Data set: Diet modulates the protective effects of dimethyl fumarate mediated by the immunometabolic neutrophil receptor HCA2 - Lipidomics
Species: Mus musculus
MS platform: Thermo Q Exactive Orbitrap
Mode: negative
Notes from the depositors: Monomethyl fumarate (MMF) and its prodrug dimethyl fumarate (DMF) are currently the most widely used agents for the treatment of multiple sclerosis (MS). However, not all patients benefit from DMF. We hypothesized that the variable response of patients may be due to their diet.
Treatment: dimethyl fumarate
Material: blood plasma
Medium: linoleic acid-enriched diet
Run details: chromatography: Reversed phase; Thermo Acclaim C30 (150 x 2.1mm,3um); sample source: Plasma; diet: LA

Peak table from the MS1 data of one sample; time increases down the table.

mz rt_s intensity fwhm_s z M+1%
483.798 12 1.4e5 7 - -
469.782 12 1.3e5 7 1 11
497.814 12 6.8e4 10 - -
352.854 12 3.9e4 7 - -
366.870 12 3.5e4 7 - -
1749.976 72 1.0e6 10 - -
1729.911 72 4.4e5 10 - -
1509.784 72 4.3e5 8 - -
1475.795 73 5.9e5 11 1 69
1387.742 73 5.8e5 14 1 75
500.851 73 5.5e5 9 - -
1343.716 73 5.1e5 14 1 60
1563.846 73 5.1e5 13 - -
1607.871 73 4.8e5 9 - -
1432.770 73 4.5e5 14 1 75
1299.690 73 4.2e5 14 1 70
578.868 73 4.1e5 12 - -
526.854 73 3.6e5 9 - -
1521.823 73 3.5e5 14 - -
1651.900 73 3.1e5 13 - -
1709.850 73 3.1e5 10 1 77
1621.802 73 2.9e5 9 - -
1695.926 73 2.7e5 10 - -
1489.723 73 2.6e5 9 - -
1533.747 73 2.4e5 9 - -
1665.827 73 2.4e5 10 - -
1697.926 73 2.3e5 11 - -
1739.952 73 2.2e5 13 - -
1579.777 73 2.2e5 9 - -
536.885 73 1.9e5 12 - -
1610.874 73 1.9e5 11 - -
1741.953 73 1.7e5 13 - -
1167.613 73 1.6e5 11 - -
1783.972 73 1.4e5 13 - -
1255.664 75 3.7e5 11 1 53
516.826 75 3.5e5 9 - -
1401.674 75 2.5e5 11 - -
359.119 75 2.4e5 9 - -
1211.639 75 2.1e5 11 - -
1213.641 75 2.0e5 11 - -
